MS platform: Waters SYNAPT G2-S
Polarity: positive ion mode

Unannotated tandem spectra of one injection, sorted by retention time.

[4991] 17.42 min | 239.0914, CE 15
major (over 15%): m/z 119.056; 130.099; 165.189; 179.002; 179.038; 180.140; 180.173; 181.056; 196.032; 196.961; 197.024; 204.807

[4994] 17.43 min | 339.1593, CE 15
major (over 15%): m/z 51.037; 108.044; 117.986; 132.116; 156.873; 165.833; 174.200; 184.991; 185.971; 205.173; 220.977; 225.738; 226.872; 239.128; 249.226; 282.936; 304.211; 332.371

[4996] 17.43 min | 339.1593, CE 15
major (over 15%): m/z 73.056; 75.926; 94.065; 123.118; 134.098; 165.818; 182.063; 240.233; 323.259

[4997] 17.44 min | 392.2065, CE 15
minor (up to 15%): m/z 75.027; 119.085; 196.031; 238.078; 255.066; 340.160
major (over 15%): m/z 118.999; 121.014; 137.009; 179.035; 180.036; 195.030; 197.046; 221.081; 237.076; 239.092; 339.160; 357.171

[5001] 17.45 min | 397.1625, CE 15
minor (up to 15%): m/z 135.007; 164.038; 193.048; 195.029; 252.234; 345.131
major (over 15%): m/z 59.035; 179.035; 180.034; 196.033; 197.045; 237.078; 241.009; 299.681; 307.840; 335.243; 343.371; 397.163

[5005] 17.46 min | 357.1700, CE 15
major (over 15%): m/z 79.985; 117.125; 119.995; 136.115; 179.032; 179.036; 196.035; 197.046; 198.962; 219.065; 255.060; 282.124; 284.956; 299.049; 308.297; 316.260; 339.241; 345.944

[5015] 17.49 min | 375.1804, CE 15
minor (up to 15%): m/z 75.026; 119.085; 120.997; 121.013; 137.042; 196.030; 198.051; 213.038; 219.067; 239.089
major (over 15%): m/z 118.998; 137.009; 179.034; 180.037; 195.029; 197.045; 237.076; 255.064

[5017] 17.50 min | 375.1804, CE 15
minor (up to 15%): m/z 75.027; 119.086; 119.998; 181.030; 196.031; 213.042; 220.069; 221.081; 237.077; 255.067
major (over 15%): m/z 118.997; 121.014; 137.009; 179.034; 180.036; 195.029; 197.045; 219.067

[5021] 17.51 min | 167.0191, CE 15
minor (up to 15%): m/z 53.022; 62.989; 70.992; 75.947; 108.931; 109.123; 110.021; 134.992; 156.075; 160.129; 161.934
major (over 15%): m/z 137.010; 147.989; 152.153; 153.008

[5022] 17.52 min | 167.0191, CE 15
major (over 15%): m/z 67.007; 77.058; 104.984; 118.999; 121.013; 131.887; 133.046; 134.992; 137.005; 137.009

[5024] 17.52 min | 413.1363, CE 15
major (over 15%): m/z 112.841; 163.065; 180.038; 198.008; 209.910; 232.878; 250.951; 278.738; 280.979; 308.671; 315.672; 335.869; 360.682; 379.744; 384.300; 390.923; 396.193; 397.096

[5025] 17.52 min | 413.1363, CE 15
minor (up to 15%): m/z 135.004; 318.235
major (over 15%): m/z 147.068; 200.164; 284.283; 329.120; 347.756; 409.493; 413.138

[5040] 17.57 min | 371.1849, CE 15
minor (up to 15%): m/z 91.056; 97.055; 119.084; 135.064; 137.005; 180.038; 193.048; 219.061; 219.068; 221.080; 255.065
major (over 15%): m/z 75.027; 118.998; 121.013; 137.009; 179.035; 195.030; 197.045

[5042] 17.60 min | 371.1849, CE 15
minor (up to 15%): m/z 91.056; 119.087; 121.013; 153.004; 213.039; 219.063; 219.070; 221.080; 239.093; 255.067; 339.157; 357.169
major (over 15%): m/z 118.998; 137.009; 179.035; 195.028; 197.045; 237.076

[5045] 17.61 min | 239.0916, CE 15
major (over 15%): m/z 133.047; 150.164; 152.017; 163.822; 166.814; 170.170; 179.033; 181.033; 182.989; 197.027; 213.038; 221.216; 228.865

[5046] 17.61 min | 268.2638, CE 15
minor (up to 15%): m/z 105.018; 118.997; 177.022; 219.223
major (over 15%): m/z 75.028; 135.031; 148.068; 176.987; 179.034; 194.195; 194.962; 195.028; 209.042; 245.989; 264.919; 268.263

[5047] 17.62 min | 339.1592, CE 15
major (over 15%): m/z 91.878; 97.063; 120.983; 179.038; 248.140

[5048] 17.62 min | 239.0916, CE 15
major (over 15%): m/z 98.976; 138.986; 141.005; 148.062; 180.035; 181.015; 181.049; 192.982; 195.028; 209.045

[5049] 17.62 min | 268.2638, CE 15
minor (up to 15%): m/z 90.929; 150.123; 153.001; 153.007; 179.002; 209.915
major (over 15%): m/z 75.026; 134.993; 136.032; 149.011; 171.793; 175.802; 181.167; 195.028; 198.036; 208.978; 209.045; 268.262

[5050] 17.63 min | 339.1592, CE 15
major (over 15%): m/z 115.151; 185.064

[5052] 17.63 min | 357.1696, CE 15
major (over 15%): m/z 118.997; 119.996; 123.138; 155.015; 173.840; 179.032; 196.031; 196.060; 197.042; 212.163; 222.163; 225.859; 268.296; 295.208; 295.964; 333.248; 338.061; 340.361

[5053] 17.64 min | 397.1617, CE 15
minor (up to 15%): m/z 118.997; 138.158; 151.022; 182.995; 195.029; 197.026; 197.046; 255.067; 298.220; 319.777; 339.082; 339.160; 375.976; 381.892; 383.157; 388.310
major (over 15%): m/z 179.036; 397.161

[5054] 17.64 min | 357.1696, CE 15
major (over 15%): m/z 91.054; 118.999; 121.016; 179.036; 194.805; 195.024; 195.064; 196.146; 338.220

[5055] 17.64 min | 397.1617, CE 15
minor (up to 15%): m/z 104.984; 135.059; 137.009; 144.994; 146.162; 150.111; 180.922; 189.130; 195.028; 195.033; 197.045; 255.062; 294.022; 354.791
major (over 15%): m/z 179.034; 219.071; 237.074; 397.162

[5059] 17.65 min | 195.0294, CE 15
major (over 15%): m/z 75.025; 93.865; 94.016; 111.103; 111.848; 116.981; 119.896; 122.953; 134.992; 135.064; 136.988; 150.982; 151.027; 153.003; 159.063; 170.143; 180.033; 181.034

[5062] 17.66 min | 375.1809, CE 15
minor (up to 15%): m/z 91.055; 104.983; 196.027; 196.034; 197.028; 197.046; 219.067; 221.082; 238.077; 256.069
major (over 15%): m/z 75.027; 118.998; 121.014; 137.008; 179.034; 180.036; 195.029; 255.066

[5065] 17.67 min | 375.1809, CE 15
minor (up to 15%): m/z 75.026; 119.084; 119.997; 121.013; 134.993; 137.008; 180.035; 181.031; 193.050; 196.030; 197.044; 221.082; 255.066; 297.115
major (over 15%): m/z 118.998; 179.035; 195.030; 237.078

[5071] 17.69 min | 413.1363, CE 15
major (over 15%): m/z 51.905; 88.913; 119.117; 127.034; 162.901; 168.216; 218.193; 262.294; 262.854; 295.296; 316.089; 319.180; 322.747; 326.293; 357.021; 392.744; 398.311; 401.371

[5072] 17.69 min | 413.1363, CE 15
major (over 15%): m/z 75.091; 75.873; 117.916; 139.004; 270.880; 274.288; 278.219; 312.302; 318.175; 329.057; 357.228; 371.908; 376.167; 410.911

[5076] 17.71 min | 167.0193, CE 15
minor (up to 15%): m/z 56.965; 73.107; 104.947; 118.161; 118.853; 135.998; 153.004
major (over 15%): m/z 70.010; 75.025; 93.037; 102.063; 105.053; 116.984; 117.052; 118.946; 132.062; 134.991; 134.996

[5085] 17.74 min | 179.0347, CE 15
major (over 15%): m/z 64.085; 75.026; 78.892; 96.887; 97.922; 105.016; 108.023; 108.914; 112.140; 112.939; 119.000; 120.001; 120.979; 135.835; 151.025; 154.197; 154.838; 166.837

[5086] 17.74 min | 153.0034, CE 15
major (over 15%): m/z 57.387; 68.009; 68.688; 80.837; 92.673; 108.508; 122.517; 133.465

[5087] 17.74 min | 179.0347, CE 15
minor (up to 15%): m/z 75.027; 98.960; 105.015; 120.005; 174.816
major (over 15%): m/z 65.934; 118.999

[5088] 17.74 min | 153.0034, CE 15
major (over 15%): m/z 118.999; 125.989

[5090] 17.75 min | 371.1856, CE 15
minor (up to 15%): m/z 91.055; 119.085; 137.007; 201.133; 213.039; 219.063; 221.079; 235.059; 239.092; 255.065; 339.156; 339.162
major (over 15%): m/z 118.998; 121.014; 179.034; 195.029; 197.045; 237.074

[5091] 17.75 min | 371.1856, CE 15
minor (up to 15%): m/z 75.027; 104.983; 119.086; 137.008; 193.048; 221.079; 239.094; 255.064; 255.070; 274.934; 339.162
major (over 15%): m/z 118.997; 121.015; 179.034; 195.029; 197.045; 219.066; 237.075

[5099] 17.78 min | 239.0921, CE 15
major (over 15%): m/z 76.940; 94.040; 99.895; 118.999; 130.167; 138.986; 144.915; 149.115; 161.203; 177.057; 179.034; 179.965; 192.982; 198.812; 206.833; 214.073; 220.061; 224.836

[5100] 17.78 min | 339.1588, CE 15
major (over 15%): m/z 133.020; 181.032; 181.068; 205.941; 206.078; 256.989; 260.901; 302.185; 304.210; 309.734; 322.216

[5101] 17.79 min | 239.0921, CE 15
major (over 15%): m/z 70.084; 94.021; 131.033; 151.059; 158.010; 165.021; 192.979; 197.042; 197.214; 198.039; 209.044

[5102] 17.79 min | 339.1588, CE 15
minor (up to 15%): m/z 78.909; 93.073; 267.133
major (over 15%): m/z 91.056; 148.114; 222.189; 240.234; 325.072

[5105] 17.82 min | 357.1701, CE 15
major (over 15%): m/z 118.997; 163.042; 173.984; 179.034; 180.036; 180.040; 188.055; 193.048; 195.028; 211.063; 219.062; 238.077; 257.320; 268.299; 286.286; 298.284; 328.359; 354.028

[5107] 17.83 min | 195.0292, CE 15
minor (up to 15%): m/z 116.982; 119.001; 121.011; 135.064; 136.970; 136.989; 167.019; 177.016
major (over 15%): m/z 91.021; 121.016; 134.993; 135.990; 136.997; 137.009; 151.023; 153.004; 156.853; 179.037

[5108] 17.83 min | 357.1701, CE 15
minor (up to 15%): m/z 135.064; 194.953; 244.039; 255.066
major (over 15%): m/z 91.054; 118.997; 179.036; 180.034; 195.031; 197.041; 268.301; 268.306; 312.337

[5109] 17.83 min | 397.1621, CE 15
minor (up to 15%): m/z 67.887; 119.091; 135.012; 194.978; 196.032; 374.306
major (over 15%): m/z 118.997; 145.104; 147.023; 161.047; 179.035; 195.029; 197.005; 197.045; 226.944; 255.062; 279.031; 397.164

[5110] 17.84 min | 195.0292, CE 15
minor (up to 15%): m/z 105.133; 118.999; 136.072; 136.995; 155.002
major (over 15%): m/z 91.020; 116.982; 134.994; 135.062; 153.002; 159.064; 179.034; 181.037

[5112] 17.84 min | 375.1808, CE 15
minor (up to 15%): m/z 75.027; 104.982; 119.086; 119.997; 137.008; 181.032; 196.031; 219.064; 221.081; 255.066; 339.159
major (over 15%): m/z 118.998; 121.014; 179.034; 180.035; 195.029; 197.045; 237.078

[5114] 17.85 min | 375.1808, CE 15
minor (up to 15%): m/z 75.026; 91.054; 119.085; 137.009; 181.032; 197.031; 198.045; 219.064; 238.079; 239.092; 255.066
major (over 15%): m/z 118.998; 121.014; 179.035; 180.036; 195.029; 197.045; 237.076

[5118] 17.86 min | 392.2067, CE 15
minor (up to 15%): m/z 119.998; 196.030; 238.075; 255.064; 297.111; 339.158; 357.168
major (over 15%): m/z 118.998; 119.085; 121.013; 137.008; 179.034; 180.037; 195.029; 197.045; 221.080; 237.075; 239.091

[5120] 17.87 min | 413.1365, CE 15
major (over 15%): m/z 86.028; 110.012; 142.860; 176.849; 179.032; 181.934; 199.802; 225.101; 230.959; 233.283; 252.837; 265.253; 278.012; 317.129; 331.945; 338.760; 347.208; 366.334

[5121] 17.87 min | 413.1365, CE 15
major (over 15%): m/z 214.070; 234.952; 241.124; 254.964; 257.713; 272.138; 293.031; 299.989; 310.749; 349.087; 359.962; 372.984; 409.781; 413.131; 413.142

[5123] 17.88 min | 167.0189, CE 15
minor (up to 15%): m/z 95.120; 137.844; 161.098
major (over 15%): m/z 68.978; 76.081; 96.048; 100.936; 112.095; 121.014; 130.996; 153.005; 161.184; 164.890; 165.215

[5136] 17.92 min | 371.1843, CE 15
minor (up to 15%): m/z 75.026; 91.055; 121.014; 137.009; 180.034; 195.033; 195.063; 196.030; 219.067; 221.082; 229.964; 239.091
major (over 15%): m/z 118.998; 179.034; 195.028; 197.045; 237.075; 255.065

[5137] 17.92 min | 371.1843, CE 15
minor (up to 15%): m/z 75.027; 91.054; 119.086; 137.008; 137.043; 193.049; 219.066; 221.080; 235.056; 237.075; 239.090; 255.067; 357.167
major (over 15%): m/z 118.999; 121.014; 179.034; 195.029; 197.044

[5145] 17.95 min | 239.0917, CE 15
major (over 15%): m/z 51.951; 87.971; 107.042; 108.961; 109.917; 121.015; 123.921; 134.993; 148.932; 161.086; 165.086; 178.961; 179.037; 179.959; 192.984; 222.997; 223.833; 232.860

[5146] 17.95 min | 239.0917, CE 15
major (over 15%): m/z 52.076; 62.922; 75.032; 115.119; 134.991; 137.022; 147.980; 179.035; 179.085; 191.039; 194.957; 197.010; 197.025; 198.023

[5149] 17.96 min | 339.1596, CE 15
major (over 15%): m/z 67.965; 108.934; 131.118; 163.144; 168.935; 170.042; 179.062; 195.142; 221.855; 222.797; 227.225; 286.347; 297.700; 297.877; 303.924; 332.789; 334.286; 336.051

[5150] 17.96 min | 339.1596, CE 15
major (over 15%): m/z 59.046; 61.987; 78.985; 147.037; 158.097; 170.111; 179.032; 180.038; 185.983; 242.790; 254.188; 256.105; 298.985; 302.075; 324.239

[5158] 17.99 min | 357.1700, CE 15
major (over 15%): m/z 52.081; 103.926; 107.976; 108.959; 113.945; 118.999; 159.100; 179.034; 181.224; 185.097; 191.980; 195.027; 195.033; 200.954; 240.731; 268.314; 311.073; 345.865

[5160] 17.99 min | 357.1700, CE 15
major (over 15%): m/z 75.026; 118.998; 142.065; 154.935; 163.061; 179.039; 181.031; 181.043; 182.197; 195.032; 197.026; 197.043; 206.183; 251.024; 253.949; 254.041; 255.087; 256.066

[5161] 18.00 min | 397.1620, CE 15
major (over 15%): m/z 108.014; 122.997; 137.010; 161.062; 179.037; 180.037; 182.032; 195.027; 196.032; 197.046; 219.066; 220.070; 223.046; 255.057; 255.071; 265.201; 313.137; 397.163

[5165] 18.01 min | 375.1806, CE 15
minor (up to 15%): m/z 75.025; 91.054; 119.086; 137.009; 180.035; 181.031; 190.074; 196.033; 197.045; 221.081; 237.075; 238.077; 255.064
major (over 15%): m/z 118.998; 121.014; 179.034; 195.029; 219.067

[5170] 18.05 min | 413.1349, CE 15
major (over 15%): m/z 57.997; 99.078; 123.939; 124.085; 135.170; 148.108; 152.894; 156.070; 179.036; 229.778; 268.227; 271.985; 283.169; 308.006; 341.297; 359.171; 365.132; 397.156

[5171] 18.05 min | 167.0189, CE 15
major (over 15%): m/z 104.944; 117.981; 121.998; 135.863; 137.029; 152.018; 153.003

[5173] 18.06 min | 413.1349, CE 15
major (over 15%): m/z 151.113; 179.035; 181.903; 237.081; 261.890; 306.212; 309.262; 350.309; 398.099

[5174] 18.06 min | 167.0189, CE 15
major (over 15%): m/z 75.027; 91.053; 104.983; 116.985; 118.998; 134.993; 137.006; 153.005

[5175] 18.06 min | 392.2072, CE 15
minor (up to 15%): m/z 119.999; 121.014; 137.008; 181.031; 219.068; 339.159; 357.169
major (over 15%): m/z 118.998; 119.085; 179.035; 180.035; 195.030; 196.030; 197.045; 221.082; 237.077; 239.092; 255.065

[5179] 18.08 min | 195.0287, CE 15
minor (up to 15%): m/z 87.057; 88.107; 103.046; 135.994; 136.991; 147.046; 153.002; 179.791; 180.038; 191.996
major (over 15%): m/z 73.012; 95.078; 109.051; 118.998; 134.995; 135.064; 179.034; 185.225

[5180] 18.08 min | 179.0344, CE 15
minor (up to 15%): m/z 59.031; 104.980; 120.995; 121.027; 139.004; 152.063
major (over 15%): m/z 57.057; 118.998; 120.978; 137.007; 137.011

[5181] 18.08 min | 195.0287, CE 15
minor (up to 15%): m/z 75.026; 119.000; 151.071; 154.105; 154.978; 164.006; 170.060; 181.031
major (over 15%): m/z 105.014; 134.993; 135.063; 136.989; 137.012; 153.002; 153.064; 179.034; 180.038

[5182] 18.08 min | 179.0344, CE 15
minor (up to 15%): m/z 75.027; 122.014; 134.992
major (over 15%): m/z 70.953; 118.999; 122.978; 137.007

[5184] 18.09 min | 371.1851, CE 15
minor (up to 15%): m/z 75.026; 104.982; 119.085; 121.015; 131.028; 135.063; 197.045; 219.066; 221.081; 237.075; 239.092; 255.065; 318.704; 339.162
major (over 15%): m/z 118.996; 137.009; 179.034; 195.029

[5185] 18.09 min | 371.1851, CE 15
minor (up to 15%): m/z 75.027; 91.055; 119.087; 121.015; 137.010; 180.033; 213.039; 219.067; 221.080; 239.090; 255.064; 297.111; 339.158
major (over 15%): m/z 118.998; 179.034; 195.029; 197.045; 237.076

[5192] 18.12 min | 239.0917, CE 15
major (over 15%): m/z 73.994; 79.024; 83.037; 111.916; 131.045; 138.032; 140.027; 147.155; 160.043; 169.899; 172.813; 173.809; 188.047; 194.100; 197.037; 198.978; 226.158; 228.141

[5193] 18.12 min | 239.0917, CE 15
major (over 15%): m/z 120.088; 135.062; 146.047; 177.963; 179.031; 179.038; 180.963; 181.014; 197.023; 210.003; 213.044
